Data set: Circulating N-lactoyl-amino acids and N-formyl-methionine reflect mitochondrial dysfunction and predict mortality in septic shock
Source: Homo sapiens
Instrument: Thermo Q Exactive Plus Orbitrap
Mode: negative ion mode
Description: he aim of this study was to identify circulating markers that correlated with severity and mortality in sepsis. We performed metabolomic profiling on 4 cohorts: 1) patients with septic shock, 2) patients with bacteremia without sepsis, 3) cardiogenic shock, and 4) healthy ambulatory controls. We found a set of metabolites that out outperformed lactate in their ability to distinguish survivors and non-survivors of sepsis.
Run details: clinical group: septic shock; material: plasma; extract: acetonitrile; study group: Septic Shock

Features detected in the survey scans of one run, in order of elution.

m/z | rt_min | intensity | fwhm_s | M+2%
168.006 | 6.73 | 3.7e5 | 5 | -
337.021 | 6.73 | 3.3e5 | 6 | -
291.920 | 6.73 | 3.1e5 | 7 | -
311.019 | 6.73 | 3.0e5 | 5 | -
87.032 | 6.73 | 2.3e5 | 6 | -
244.001 | 6.73 | 2.3e5 | 5 | -
248.973 | 6.73 | 2.2e5 | 243 | -
169.977 | 6.73 | 1.9e5 | 7 | -
116.035 | 6.73 | 1.9e5 | 9 | -
973.139 | 6.73 | 1.7e5 | 9 | -
112.986 | 6.73 | 1.7e5 | 15 | -
189.088 | 6.73 | 1.5e5 | 6 | -
174.041 | 6.73 | 1.3e5 | 8 | -
118.999 | 6.73 | 1.3e5 | 36 | -
74.025 | 6.73 | 1.1e5 | 28 | -
291.246 | 6.75 | 9.5e5 | 7 | -
427.008 | 6.75 | 4.8e5 | 7 | -
366.986 | 6.75 | 4.0e5 | 6 | -
249.062 | 6.75 | 1.6e5 | 20 | -
237.007 | 6.77 | 4.7e5 | 8 | -
403.100 | 6.77 | 2.2e5 | 7 | -
391.009 | 6.79 | 1.7e5 | 15 | -
188.057 | 6.79 | 1.7e5 | 3 | -
180.067 | 6.79 | 1.0e5 | 21 | -
379.069 | 6.79 | 9.4e4 | 6 | -
166.044 | 6.79 | 6.4e4 | 12 | -
101.061 | 6.81 | 1.0e6 | 21 | -
87.009 | 6.81 | 9.1e5 | 6 | -
85.030 | 6.81 | 6.9e5 | 9 | -
146.046 | 6.81 | 5.0e5 | 37 | -
112.052 | 6.81 | 3.8e5 | 6 | -
344.005 | 6.81 | 2.6e5 | 35 | -
91.030 | 6.81 | 2.5e5 | 9 | -
145.014 | 6.81 | 1.8e5 | 6 | -
219.015 | 6.81 | 1.7e5 | 6 | -
935.194 | 6.81 | 1.6e5 | 7 | -
272.072 | 6.81 | 1.5e5 | 11 | -
210.034 | 6.81 | 1.0e5 | 36 | -
187.025 | 6.81 | 7.0e4 | 7 | -
83.025 | 6.83 | 8.1e5 | 13 | -
389.061 | 6.83 | 5.7e5 | 18 | -
307.078 | 6.83 | 3.2e5 | 6 | -
293.997 | 6.83 | 2.2e5 | 12 | -
266.088 | 6.83 | 1.7e5 | 7 | -
192.467 | 6.83 | 1.1e5 | 14 | -
189.589 | 6.83 | 1.1e5 | 14 | -
217.016 | 6.83 | 9.3e4 | 9 | -
143.021 | 6.83 | 8.0e4 | 36 | -
957.174 | 6.83 | 6.7e4 | 7 | -
102.056 | 6.83 | 6.4e4 | 56 | -
294.993 | 6.85 | 8.6e5 | 13 | -
235.046 | 6.85 | 3.2e5 | 7 | -
154.999 | 6.85 | 2.0e5 | 19 | -
627.139 | 6.85 | 1.2e5 | 11 | -
122.025 | 6.85 | 1.0e5 | 165 | -
72.993 | 6.85 | 9.6e4 | 493 | -
158.994 | 6.85 | 7.7e4 | 4 | -
741.079 | 6.85 | 7.1e4 | 17 | -
130.087 | 6.85 | 6.8e4 | 81 | -
101.061 | 6.87 | 9.0e5 | 6 | -
191.027 | 6.87 | 7.6e5 | 15 | -
78.959 | 6.87 | 7.2e5 | 8 | -
191.032 | 6.87 | 3.2e5 | 20 | -
305.063 | 6.87 | 3.1e5 | 5 | -
190.931 | 6.87 | 3.0e5 | 6 | -
255.233 | 6.87 | 1.7e5 | 226 | -
191.048 | 6.87 | 1.3e5 | 7 | -
337.040 | 6.87 | 1.3e5 | 12 | -
190.990 | 6.87 | 1.3e5 | 8 | -
665.085 | 6.87 | 1.3e5 | 15 | -
343.053 | 6.87 | 1.3e5 | 5 | -
431.017 | 6.87 | 7.2e4 | 11 | -
449.153 | 6.89 | 7.3e5 | 6 | -
224.072 | 6.89 | 1.0e5 | 4 | -
427.054 | 6.89 | 7.6e4 | 9 | -
703.034 | 6.89 | 6.3e4 | 12 | -
191.107 | 6.91 | 3.0e5 | 7 | -
129.019 | 6.93 | 1.4e6 | 13 | -
89.025 | 6.93 | 1.2e6 | 263 | 20
92.035 | 6.93 | 7.6e5 | 12 | -
433.014 | 6.93 | 1.7e5 | 19 | -
261.073 | 6.93 | 1.3e5 | 12 | -
213.002 | 6.93 | 8.3e4 | 75 | -
283.265 | 6.93 | 8.2e4 | 131 | -
190.993 | 6.93 | 7.6e4 | 31 | -
99.007 | 6.95 | 6.6e5 | 14 | -
115.004 | 6.95 | 1.3e5 | 92 | -
357.029 | 6.95 | 1.3e5 | 23 | -
563.183 | 6.95 | 8.5e4 | 12 | -
335.048 | 6.97 | 3.5e5 | 24 | -
196.976 | 6.97 | 2.1e5 | 7 | -
411.043 | 6.97 | 1.8e5 | 45 | -
247.057 | 6.97 | 1.4e5 | 8 | -
503.162 | 6.97 | 1.1e5 | 20 | -
74.025 | 6.97 | 8.9e4 | 207 | -
146.025 | 6.97 | 8.3e4 | 19 | -
433.026 | 6.97 | 7.3e4 | 99 | -
78.959 | 6.99 | 8.3e5 | 7 | -
381.048 | 6.99 | 2.1e5 | 5 | -
191.050 | 6.99 | 1.0e5 | 21 | -
455.007 | 6.99 | 7.3e4 | 67 | -
464.156 | 7.01 | 1.5e5 | 7 | -
88.041 | 7.01 | 1.4e5 | 7 | -
253.032 | 7.01 | 1.2e5 | 16 | -
140.012 | 7.01 | 9.0e4 | 45 | -
133.014 | 7.03 | 1.3e6 | 106 | -
83.025 | 7.03 | 7.0e5 | 23 | -
190.931 | 7.03 | 1.9e5 | 11 | -
448.989 | 7.03 | 1.6e5 | 31 | -
217.120 | 7.05 | 1.1e5 | 6 | -
85.030 | 7.07 | 4.3e5 | 11 | -
260.999 | 7.07 | 2.1e5 | 24 | -
413.033 | 7.07 | 9.8e4 | 12 | -
149.009 | 7.09 | 7.2e5 | 103 | -
120.012 | 7.09 | 1.8e5 | 17 | -
87.009 | 7.11 | 7.5e5 | 144 | -
302.052 | 7.11 | 2.5e5 | 6 | -
91.030 | 7.11 | 2.3e5 | 10 | -
88.041 | 7.11 | 1.3e5 | 180 | -
207.015 | 7.11 | 8.8e4 | 38 | -
320.062 | 7.13 | 7.2e5 | 6 | -
88.988 | 7.13 | 5.9e5 | 19 | -
73.030 | 7.13 | 5.8e5 | 130 | -
101.025 | 7.13 | 3.4e5 | 11 | -
418.111 | 7.15 | 6.8e4 | 7 | -
101.061 | 7.17 | 9.7e5 | 372 | -
92.035 | 7.17 | 7.3e5 | 14 | -
349.089 | 7.17 | 9.9e4 | 6 | -
221.060 | 7.19 | 3.9e5 | 15 | 6
722.708 | 7.19 | 1.4e5 | 11 | -
296.038 | 7.19 | 1.2e5 | 58 | -
187.145 | 7.19 | 8.2e4 | 7 | -
203.104 | 7.23 | 1.3e5 | 7 | -
194.103 | 7.25 | 5.0e5 | 12 | -
85.030 | 7.25 | 3.1e5 | 113 | -
91.030 | 7.25 | 2.2e5 | 6 | -
368.059 | 7.25 | 8.5e4 | 15 | -
136.033 | 7.31 | 9.0e5 | 72 | -
101.025 | 7.31 | 3.4e5 | 7 | -
103.040 | 7.31 | 3.2e5 | 104 | -
88.988 | 7.35 | 5.8e5 | 12 | -
425.081 | 7.35 | 6.8e4 | 11 | -
143.108 | 7.37 | 7.1e4 | 263 | -
91.030 | 7.41 | 2.3e5 | 25 | -
190.933 | 7.43 | 8.5e4 | 9 | -
260.125 | 7.45 | 7.4e4 | 11 | -
191.109 | 7.49 | 9.0e4 | 12 | -
78.959 | 7.52 | 1.1e6 | 34 | -
88.988 | 7.52 | 6.5e5 | 20 | -
103.004 | 7.52 | 1.1e5 | 175 | -
132.030 | 7.54 | 3.0e5 | 11 | -
100.986 | 7.54 | 1.8e5 | 137 | -
201.136 | 7.56 | 6.2e5 | 11 | -
83.025 | 7.60 | 6.4e5 | 55 | -
101.025 | 7.62 | 3.2e5 | 100 | -
96.960 | 7.62 | 2.3e5 | 160 | -
665.215 | 7.64 | 2.5e5 | 6 | -
134.047 | 7.64 | 6.4e4 | 33 | -
167.021 | 7.66 | 1.0e5 | 82 | -
132.030 | 7.72 | 3.1e5 | 6 | -
282.958 | 7.74 | 2.6e5 | 55 | -
220.945 | 7.74 | 6.9e4 | 65 | -
78.959 | 7.79 | 1.1e6 | 18 | -
204.971 | 7.79 | 1.0e5 | 67 | -
118.952 | 7.79 | 8.5e4 | 212 | -
260.976 | 7.81 | 3.6e5 | 313 | -
91.030 | 7.81 | 2.3e5 | 14 | -
364.961 | 7.81 | 1.1e5 | 54 | -
336.888 | 7.81 | 1.0e5 | 88 | -
194.947 | 7.83 | 2.8e5 | 308 | -
246.981 | 7.83 | 1.5e5 | 279 | -
200.955 | 7.83 | 8.2e4 | 67 | -
191.108 | 7.83 | 7.7e4 | 24 | -
232.902 | 7.85 | 6.2e4 | 102 | -
190.930 | 7.89 | 6.8e4 | 14 | -
78.959 | 7.91 | 1.0e6 | 5 | -
298.932 | 7.91 | 2.4e5 | 54 | -
176.936 | 7.91 | 1.4e5 | 194 | -
380.935 | 7.91 | 1.0e5 | 49 | -
198.918 | 7.91 | 9.2e4 | 301 | -
262.955 | 7.91 | 8.7e4 | 59 | -
178.973 | 7.93 | 7.9e5 | 344 | -
314.906 | 7.93 | 1.3e5 | 98 | -
216.929 | 7.98 | 3.4e5 | 306 | -
191.012 | 7.98 | 1.7e5 | 25 | -
320.914 | 7.98 | 6.5e4 | 57 | -
78.959 | 8.02 | 9.8e5 | 52 | -
213.086 | 8.06 | 6.6e4 | 15 | -
255.108 | 8.08 | 3.2e5 | 14 | -
293.064 | 8.08 | 2.1e5 | 16 | -
271.082 | 8.08 | 1.3e5 | 15 | -
195.086 | 8.08 | 9.5e4 | 14 | -
375.067 | 8.08 | 8.7e4 | 14 | -
277.090 | 8.08 | 7.8e4 | 12 | -
391.041 | 8.10 | 6.7e4 | 15 | -
136.033 | 8.12 | 6.3e5 | 41 | -
91.030 | 8.12 | 2.2e5 | 43 | -
149.046 | 8.12 | 8.2e4 | 103 | -
94.981 | 8.14 | 5.1e5 | 128 | -
305.048 | 8.14 | 6.4e4 | 26 | -
